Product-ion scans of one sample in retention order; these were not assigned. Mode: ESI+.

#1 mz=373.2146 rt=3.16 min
#MZ abundance
133.086 1000
177.112 945
221.139 700
211.174 603
135.119 556
89.062 402
255.034 337
248.981 319
247.057 269
123.088 261
239.136 261
333.130 261
107.072 240
371.142 232

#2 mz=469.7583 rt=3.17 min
#MZ abundance
371.225 1000
133.084 969
195.121 817
261.133 735
435.220 582
467.262 546
350.186 482
134.090 396
467.184 344
151.097 341
305.163 338
455.205 338
435.910 332
349.234 326

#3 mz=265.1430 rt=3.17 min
#MZ abundance
265.140 1000
233.061 304
250.937 257
116.069 251
136.976 240
223.076 238
171.040 218
205.081 191
191.116 180
204.077 180
254.011 122
206.083 105

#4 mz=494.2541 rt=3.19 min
#MZ abundance
494.249 1000
491.244 131
492.261 120
261.132 106
491.751 88
129.053 78
393.202 70
217.111 69
177.109 69
370.199 67
317.163 63
262.132 60
265.142 60
417.213 59

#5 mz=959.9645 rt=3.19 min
#MZ abundance
959.957 1000
522.034 353
671.696 343
681.377 315
877.676 276
834.545 253
812.986 251
480.565 248
744.183 245
509.555 243
109.027 235
561.691 223
251.103 217
368.145 210

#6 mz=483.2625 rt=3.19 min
#MZ abundance
481.257 1000
305.166 624
217.099 550
349.180 537
437.243 517
241.115 497
328.186 453
247.047 450
467.878 433
464.877 419
393.200 403
408.119 403
483.269 393
325.946 386

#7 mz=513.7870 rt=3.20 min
#MZ abundance
393.211 1000
261.136 790
349.180 495
491.165 458
498.765 378
191.071 375
504.233 375
437.240 361
133.083 345
156.075 341
468.200 341
117.054 328
283.186 314
325.126 304

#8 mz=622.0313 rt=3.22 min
#MZ abundance
622.031 1000
331.958 105
283.156 94
391.143 79
540.005 74
573.186 69
381.197 66
532.731 66
537.761 56
269.104 55
367.092 55
119.050 54
532.211 54
269.936 54

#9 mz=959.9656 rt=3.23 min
#MZ abundance
959.972 1000
957.970 238
710.760 233
695.140 185
823.616 180
387.078 169
498.149 169
902.001 167
958.016 164
648.238 157
357.245 146
754.533 144
949.978 144
816.142 142

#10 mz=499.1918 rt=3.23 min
#MZ abundance
499.196 1000
471.248 152
295.369 50
139.043 48
227.165 48
449.091 47
183.061 45
311.071 45
107.049 44
497.254 43
497.193 40
420.118 40
469.250 40
161.054 39

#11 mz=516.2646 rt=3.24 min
#MZ abundance
516.262 1000
349.193 421
513.255 313
339.172 288
249.105 263
153.048 254
205.089 252
129.052 248
513.161 246
193.086 234
507.516 234
508.490 234
109.026 232
498.839 232

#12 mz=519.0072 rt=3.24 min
#MZ abundance
507.494 1000
516.260 720
516.760 375
517.258 282
517.171 235
158.996 226
428.832 226
365.162 220
84.081 216
103.078 208
245.898 203
205.131 199
233.027 193
498.494 193

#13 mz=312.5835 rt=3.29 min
#MZ abundance
181.049 1000
295.049 435
285.064 421
301.076 345
267.051 293
197.014 268
215.022 246
182.055 195
249.047 176
284.025 132
283.028 131
296.048 120
201.009 117
237.039 97

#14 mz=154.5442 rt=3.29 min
#MZ abundance
105.033 1000
119.000 161
137.011 128
107.033 124
145.016 116
116.990 110
106.038 81
113.963 74
136.072 69
106.870 46

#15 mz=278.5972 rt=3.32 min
#MZ abundance
267.088 1000
195.062 279
268.088 269
237.078 252
228.079 244
238.095 235
199.071 187
165.070 162
261.119 161
98.979 156
229.106 152
158.053 148
186.066 144
223.078 143

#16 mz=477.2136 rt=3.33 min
#MZ abundance
297.149 1000
279.138 718
298.153 426
381.815 409
237.091 406
313.103 382
113.002 350
151.039 314
226.098 274
148.109 271
344.061 266
414.198 263
321.126 247
295.091 244

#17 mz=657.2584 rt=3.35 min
#MZ abundance
181.050 1000
343.101 476
105.071 273
419.274 247
551.731 245
568.650 238
359.220 234
575.686 227
218.049 223
229.090 218
412.064 210
454.728 203
195.068 197
412.179 197

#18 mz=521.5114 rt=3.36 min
#MZ abundance
507.500 1000
508.001 664
498.489 508
519.146 505
225.114 486
280.074 419
192.917 378
466.208 346
250.917 314
404.990 302
495.139 298
321.921 295
129.051 289
217.088 279

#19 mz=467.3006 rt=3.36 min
#MZ abundance
133.086 1000
89.063 481
207.046 315
210.117 298
458.787 275
232.126 272
166.090 257
188.102 245
461.264 245
450.270 238
467.300 222
233.070 205
337.167 190
161.075 182

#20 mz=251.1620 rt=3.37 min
#MZ abundance
251.162 1000
234.950 310
198.923 133
85.102 121
216.945 101
204.946 78
123.121 74
240.050 73
209.035 67
202.037 66
235.019 62
157.098 56
215.124 53
177.087 45

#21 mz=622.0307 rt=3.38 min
#MZ abundance
622.028 1000
233.083 127
584.236 84
243.940 74
467.838 66
413.164 61
305.135 60
450.244 59
373.989 58
398.258 58
561.152 57
311.127 57
387.119 56
541.033 54

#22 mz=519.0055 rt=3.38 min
#MZ abundance
507.504 1000
498.493 798
469.170 411
453.946 398
479.083 331
233.071 310
379.936 307
307.129 295
247.930 292
516.690 287
95.004 276
499.006 274
480.487 266
178.063 253

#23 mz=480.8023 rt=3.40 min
#MZ abundance
133.085 1000
177.112 666
89.060 459
221.139 399
283.177 186
199.123 184
175.096 178
188.103 162
472.290 142
327.204 139
265.159 137
232.127 117
243.162 109
347.166 102

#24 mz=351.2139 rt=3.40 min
#MZ abundance
351.214 1000
349.195 93
235.098 55
333.209 55
343.138 54
207.145 53
261.036 51
340.373 47
156.075 46
331.208 46
179.037 43
349.062 34
175.111 31
234.946 28

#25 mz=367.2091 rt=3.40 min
#MZ abundance
367.210 1000
251.128 386
365.136 228
365.193 203
244.149 117
309.187 78
349.191 78
93.070 76
331.152 68
181.080 67
260.107 64
225.104 63
237.021 62
223.133 61

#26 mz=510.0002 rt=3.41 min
#MZ abundance
507.494 1000
498.496 452
319.935 240
137.058 215
451.522 210
508.051 206
315.163 204
500.500 194
507.996 190
446.854 186
319.047 185
480.474 183
256.977 181
321.129 177

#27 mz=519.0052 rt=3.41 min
#MZ abundance
507.499 1000
507.992 265
96.017 239
466.918 228
211.090 221
498.999 217
109.108 206
447.881 200
447.815 194
308.697 193
499.286 183
177.114 179
395.487 179
441.795 176

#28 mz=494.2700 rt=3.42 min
#MZ abundance
494.271 1000
133.088 127
177.111 98
210.116 67
491.764 65
492.258 61
333.059 55
89.059 53
483.780 49
484.290 44
484.782 44
422.506 44
491.266 38
483.278 35

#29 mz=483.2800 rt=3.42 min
#MZ abundance
133.085 1000
177.110 335
481.268 238
481.229 180
464.884 174
408.989 172
283.170 165
161.092 150
273.133 142
352.023 140
124.031 137
416.886 134
121.065 133
90.062 132

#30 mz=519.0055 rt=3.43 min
#MZ abundance
516.284 1000
516.781 992
517.285 452
507.498 296
333.062 75
395.489 71
319.141 64
182.060 60
135.119 56
404.955 53
433.327 52
516.548 50
309.861 50
499.496 47

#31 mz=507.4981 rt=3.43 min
#MZ abundance
133.086 1000
89.060 597
177.112 352
498.503 309
507.498 276
221.139 189
505.292 166
331.170 163
232.124 153
239.148 136
166.089 134
195.124 130
388.099 120
327.207 113

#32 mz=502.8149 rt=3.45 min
#MZ abundance
133.087 1000
177.112 983
89.060 467
221.138 305
178.117 230
283.169 205
168.109 194
494.318 188
502.820 184
102.066 176
243.153 159
175.100 157
210.117 148
265.157 132

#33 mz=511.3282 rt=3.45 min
#MZ abundance
133.087 1000
89.060 955
507.493 848
505.296 730
177.112 695
498.493 649
232.132 323
298.171 311
233.072 242
283.172 239
356.097 235
442.499 221
503.312 192
178.113 185

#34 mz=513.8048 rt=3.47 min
#MZ abundance
133.087 1000
177.113 561
89.058 396
221.142 344
175.094 199
505.784 192
287.168 179
283.173 176
239.149 168
277.150 168
131.070 167
243.156 167
287.050 167
452.489 146

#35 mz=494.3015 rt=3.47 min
#MZ abundance
133.086 1000
201.117 537
177.107 481
315.178 366
448.363 363
102.066 354
103.036 339
428.822 332
124.078 317
231.139 311
448.387 295
462.504 289
207.098 280
297.026 280

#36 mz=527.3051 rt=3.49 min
#MZ abundance
133.087 1000
177.111 713
89.060 687
221.141 251
188.105 154
134.087 139
283.180 125
327.204 121
397.241 121
117.091 117
178.116 116
166.090 110
232.131 93
102.068 79

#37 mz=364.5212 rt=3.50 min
#MZ abundance
233.068 1000
303.105 755
89.058 737
309.011 661
134.038 585
347.151 585
283.187 573
197.089 556
357.185 526
262.128 515
277.102 474
302.114 474
163.108 468
215.054 462

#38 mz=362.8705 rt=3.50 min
#MZ abundance
262.125 1000
89.055 827
133.092 721
314.657 699
264.135 620
87.046 615
297.836 598
281.178 592
197.013 587
303.114 503
316.168 497
361.259 475
283.189 453
240.105 414

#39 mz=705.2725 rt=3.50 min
#MZ abundance
181.051 1000
343.101 605
199.061 256
383.828 212
182.053 208
570.984 204
200.060 184
431.123 179
127.035 169
547.701 166
109.066 165
178.910 158
161.053 155
163.062 155

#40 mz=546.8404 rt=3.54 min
#MZ abundance
133.088 1000
177.111 862
89.061 535
243.150 242
546.846 208
254.148 187
87.041 183
222.143 178
265.165 169
221.134 164
328.203 149
397.255 139
456.773 135
545.208 131

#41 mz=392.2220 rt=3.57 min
#MZ abundance
177.112 1000
133.089 604
166.090 422
277.097 402
233.071 343
321.121 340
89.057 291
221.138 258
152.059 249
249.121 245
161.067 227
370.660 223
234.116 220
371.384 218

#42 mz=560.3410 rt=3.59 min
#MZ abundance
133.084 1000
556.990 944
186.118 755
89.061 683
282.901 600
283.173 589
487.854 572
437.078 533
131.071 528
233.087 528
523.692 511
249.079 505
328.084 500
297.105 489

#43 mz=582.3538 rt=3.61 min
#MZ abundance
133.086 1000
177.112 786
89.060 537
221.141 290
283.174 161
265.168 161
309.198 158
371.232 151
155.100 118
146.092 116
266.173 84
175.101 82
582.361 78
243.143 70

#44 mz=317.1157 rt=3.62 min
#MZ abundance
317.113 1000
107.050 448
291.040 232
98.976 216
249.029 179
185.040 171
251.095 164
115.038 134
207.018 126
219.019 120
176.034 108
159.004 107
260.096 106
189.130 98

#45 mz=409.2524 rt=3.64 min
#MZ abundance
133.085 1000
177.113 842
89.059 751
407.206 447
240.152 283
243.153 245
164.123 209
332.880 207
283.184 204
387.111 201
349.188 171
199.130 161
210.118 161
219.113 161

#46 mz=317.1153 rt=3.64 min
#MZ abundance
260.081 1000
151.011 862
107.051 772
315.174 717
301.065 676
291.046 662
300.072 648
217.062 627
294.059 620
115.041 614
300.936 614
317.113 614
259.063 607
309.069 593

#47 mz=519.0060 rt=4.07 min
#MZ abundance
507.507 1000
498.494 659
133.084 569
480.481 314
516.488 305
507.997 303
89.059 258
177.117 240
117.089 227
267.056 224
517.280 204
395.489 198
438.106 198
511.003 194

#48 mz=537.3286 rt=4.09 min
#MZ abundance
177.112 1000
133.084 689
535.318 645
265.169 568
89.058 500
87.043 497
515.173 485
163.071 388
369.114 388
461.222 370
283.179 367
146.095 352
178.112 325
166.092 320

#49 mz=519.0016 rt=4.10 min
#MZ abundance
507.496 1000
498.496 368
256.974 268
517.263 240
323.073 228
89.048 210
177.107 208
261.109 208
107.066 188
308.901 172
258.968 167
467.284 167
517.323 167
484.843 158

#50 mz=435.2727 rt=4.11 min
#MZ abundance
435.273 1000
433.256 254
235.103 177
117.093 140
251.126 120
279.123 112
433.217 111
241.045 98
245.184 96
167.072 87
394.132 83
227.131 80
364.820 80
360.198 77

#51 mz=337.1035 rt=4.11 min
#MZ abundance
337.105 1000
293.203 332
127.078 277
119.087 272
210.123 263
307.243 263
238.995 214
209.024 211
295.004 211
335.214 211
253.012 199
308.921 199
335.180 159

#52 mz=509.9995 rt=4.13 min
#MZ abundance
498.493 1000
507.496 889
508.015 337
166.029 209
447.022 204
245.028 181
488.062 178
131.097 175
408.197 172
324.880 170
454.932 167
469.753 157
279.170 154
493.659 154

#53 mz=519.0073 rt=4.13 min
#MZ abundance
507.500 1000
498.489 683
507.999 315
517.282 304
261.110 237
503.298 203
517.155 200
511.010 198
150.967 185
237.903 185
485.337 180
271.128 176
177.114 174
498.608 173

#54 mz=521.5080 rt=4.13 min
#MZ abundance
507.499 1000
498.497 711
103.075 476
519.293 439
146.102 338
507.995 329
499.528 291
451.491 259
349.202 244
238.964 231
283.177 223
519.815 221
255.097 217
205.069 212

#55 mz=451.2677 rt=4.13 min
#MZ abundance
451.265 1000
251.127 206
277.151 161
122.040 124
233.068 124
195.099 106
349.201 102
449.260 99
103.080 94
273.023 94
168.070 92
193.088 90
376.344 90
409.138 86

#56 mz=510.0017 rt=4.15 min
#MZ abundance
507.501 1000
498.498 483
395.482 281
117.093 217
177.113 210
456.931 210
369.036 180
103.076 173
173.062 167
124.079 159
493.997 156
507.996 156
454.936 153
303.012 152

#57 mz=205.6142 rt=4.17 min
#MZ abundance
203.113 1000
185.103 560
126.055 219
157.086 193
186.963 182
194.103 174
188.980 166
195.048 159
151.011 155
144.081 149
158.081 146
176.100 144
169.015 138
183.075 138

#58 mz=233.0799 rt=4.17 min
#MZ abundance
233.079 1000
191.091 187
209.036 147
201.135 142
198.925 138
199.066 135
211.999 133
137.101 93

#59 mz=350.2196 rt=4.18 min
#MZ abundance
195.137 1000
207.099 506
247.087 451
190.957 408
289.118 392
277.215 363
339.060 359
181.161 356
348.285 356
150.132 343
282.140 343
334.173 333
125.021 330
136.121 330

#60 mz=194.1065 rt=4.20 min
#MZ abundance
176.977 1000
174.971 927
153.094 645
175.968 371
123.116 278
123.054 274
170.156 250
158.967 198

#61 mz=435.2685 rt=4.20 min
#MZ abundance
435.273 1000
433.249 310
147.117 204
101.063 174
417.255 131
133.164 99
269.109 92
377.222 87
293.200 85
350.404 84
329.167 83
401.129 82
429.137 82
222.141 80

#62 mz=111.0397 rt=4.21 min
#MZ abundance
99.014 1000
88.022 428
100.031 313
79.020 274
102.030 265
91.029 257
92.941 193
95.029 150
99.034 142
97.029 136
100.918 109
99.854 74
88.102 39

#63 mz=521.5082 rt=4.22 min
#MZ abundance
507.496 1000
498.497 594
519.321 338
283.156 143
489.779 122
177.108 121
519.264 114
227.000 106
266.079 105
333.099 102
371.102 102
109.083 100
461.296 99
512.470 98

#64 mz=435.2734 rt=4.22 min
#MZ abundance
435.272 1000
433.253 275
292.194 175
359.196 152
291.193 149
95.085 146
253.102 126
161.115 121
197.049 114
398.077 112
306.148 108
168.105 105
283.182 103
334.125 102

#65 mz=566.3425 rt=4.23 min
#MZ abundance
563.346 1000
177.113 841
392.045 807
210.087 744
175.101 717
366.986 689
445.807 689
104.079 683
323.137 683
327.174 683
103.074 676
538.824 676
291.068 662
507.266 662

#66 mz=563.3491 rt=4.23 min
#MZ abundance
563.350 1000
561.328 359
560.321 266
561.253 241
561.361 230
207.056 218
465.825 210
124.085 199
433.235 193
537.940 189
198.087 185
243.120 176
419.744 172
389.909 170

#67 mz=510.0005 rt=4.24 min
#MZ abundance
507.499 1000
117.090 299
498.491 269
507.995 265
292.142 208
492.995 203
341.960 194
173.993 189
167.074 188
508.101 188
508.307 184
393.147 176
146.096 172
175.107 171

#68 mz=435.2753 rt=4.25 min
#MZ abundance
435.271 1000
433.221 581
177.110 575
320.383 357
419.855 335
89.060 329
165.057 314
229.065 298
155.110 292
405.016 286
315.799 267
373.367 267
433.276 267
147.099 264

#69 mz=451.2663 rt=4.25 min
#MZ abundance
451.263 1000
147.100 644
449.255 629
133.088 518
449.290 398
411.324 350
366.893 344
449.332 311
194.161 305
307.151 305
414.448 296
419.251 293
103.076 279
107.070 275

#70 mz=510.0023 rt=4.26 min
#MZ abundance
507.492 1000
498.493 641
508.291 368
167.075 292
507.312 292
507.998 258
400.228 245
448.724 195
177.115 192
493.233 179
364.871 175
498.679 174
478.278 172
227.201 170

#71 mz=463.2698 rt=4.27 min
#MZ abundance
463.270 1000
461.285 494
103.076 339
173.107 307
117.090 299
293.215 271
165.056 225
461.230 218
135.037 212
194.906 212
215.043 195
460.771 189
389.240 184
256.922 182

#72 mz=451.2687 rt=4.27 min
#MZ abundance
451.266 1000
103.074 601
449.247 591
147.101 304
188.102 297
347.367 280
336.366 273
181.045 268
293.127 257
311.217 240
325.176 228
209.149 223
176.073 219
229.078 211

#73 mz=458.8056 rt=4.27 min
#MZ abundance
103.075 1000
456.142 844
283.120 713
135.085 588
395.336 588
147.098 563
330.876 553
205.145 542
177.113 533
423.240 533
390.849 498
404.360 492
384.165 488
287.117 462

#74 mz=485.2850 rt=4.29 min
#MZ abundance
485.284 1000
147.101 769
103.071 708
251.125 670
89.061 500
403.237 462
252.125 402
151.080 386
178.113 379
482.788 375
482.293 364
133.083 356
257.027 348
197.080 345

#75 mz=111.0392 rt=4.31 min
#MZ abundance
88.023 1000
97.027 539
77.998 297
79.015 260
96.010 260
89.875 237
87.003 208
79.028 201
100.031 187
101.089 53

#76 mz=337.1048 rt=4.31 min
#MZ abundance
337.107 1000
335.221 175
285.047 127
144.113 123
219.096 117
149.096 116
253.096 115
171.099 109
176.907 97
335.184 92
151.099 83
274.974 82
293.905 77
312.017 70

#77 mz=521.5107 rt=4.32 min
#MZ abundance
507.496 1000
498.489 286
519.331 220
103.076 208
489.163 195
498.146 142
363.215 130
263.128 128
171.074 119
133.082 116
491.267 116
147.125 113
418.128 113
403.214 112

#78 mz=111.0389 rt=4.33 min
#MZ abundance
88.022 1000
91.105 248
99.013 124

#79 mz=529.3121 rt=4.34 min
#MZ abundance
529.311 1000
498.502 430
103.075 365
507.497 339
519.016 323
176.103 314
358.383 259
341.222 247
526.291 228
177.113 213
502.839 210
167.077 203
310.922 203
526.800 203

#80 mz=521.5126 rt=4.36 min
#MZ abundance
519.327 1000
498.491 669
498.996 575
507.996 521
507.504 455
519.290 325
516.994 242
177.134 193
519.997 193
258.152 185
396.143 181
489.279 181
510.176 179
234.912 177

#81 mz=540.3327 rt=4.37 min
#MZ abundance
103.079 1000
498.487 701
89.060 640
527.008 571
133.088 567
508.005 548
498.998 544
147.098 533
405.852 471
507.504 468
232.930 464
521.345 448
117.089 441
484.273 418

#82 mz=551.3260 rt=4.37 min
#MZ abundance
551.324 1000
103.077 354
527.008 261
549.321 244
133.084 240
221.135 240
216.064 167
548.310 164
447.256 152
548.852 148
324.979 138
345.816 129
278.110 123
345.179 120

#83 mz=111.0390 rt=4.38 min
#MZ abundance
79.019 1000
88.022 987
97.030 974
99.016 474

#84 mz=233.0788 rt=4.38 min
#MZ abundance
233.080 1000
183.909 216
145.020 176
213.923 131
216.141 125
175.071 44

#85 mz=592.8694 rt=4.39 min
#MZ abundance
591.347 1000
133.086 910
131.106 859
147.097 705
99.081 701
590.307 693
165.093 547
89.061 539
479.269 517
318.154 483
452.862 470
195.096 462
161.114 449
465.480 444

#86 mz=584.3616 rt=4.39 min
#MZ abundance
103.075 1000
117.089 567
490.802 272
157.119 254
147.099 247
567.356 231
195.109 212
191.136 210
475.291 204
237.025 202
359.212 202
442.473 200
514.345 195
536.290 189

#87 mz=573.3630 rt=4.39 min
#MZ abundance
133.083 1000
442.810 877
103.077 868
448.861 549
333.078 529
513.961 490
333.256 436
549.183 436
571.323 432
464.797 412
335.167 397
139.010 392
296.272 387
117.091 378

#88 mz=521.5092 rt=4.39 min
#MZ abundance
507.497 1000
519.316 333
498.503 167
516.509 156
508.007 141
381.186 134
498.602 106
395.482 96
451.487 96
89.057 92
282.887 92
229.076 90
317.148 90
250.915 89

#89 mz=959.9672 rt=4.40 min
#MZ abundance
959.973 1000
846.184 275
349.028 244
357.132 233
337.196 229
754.779 220
876.265 216
255.118 206
527.591 203
496.840 201
539.833 201
957.997 199
104.059 197
464.132 197

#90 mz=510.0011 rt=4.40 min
#MZ abundance
507.494 1000
321.920 410
507.292 353
508.287 336
221.140 333
451.494 328
261.148 296
364.961 294
245.938 286
144.082 274
392.988 267
323.087 264
253.057 252
493.016 252

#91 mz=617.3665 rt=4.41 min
#MZ abundance
617.362 1000
615.385 513
103.076 344
191.127 278
614.882 261
147.102 217
614.360 159
133.090 149
193.118 136
537.171 136
363.203 132
289.136 130
311.239 125
342.820 124

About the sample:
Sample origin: Homo sapiens
Acquired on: maXis
Sample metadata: method: C18 reverse phase, ESI positive, maXis; clinical group: healthy; material: facial skin swab; extract: ethanol-water 1:1
Study: Shiseido skin samples
Accession: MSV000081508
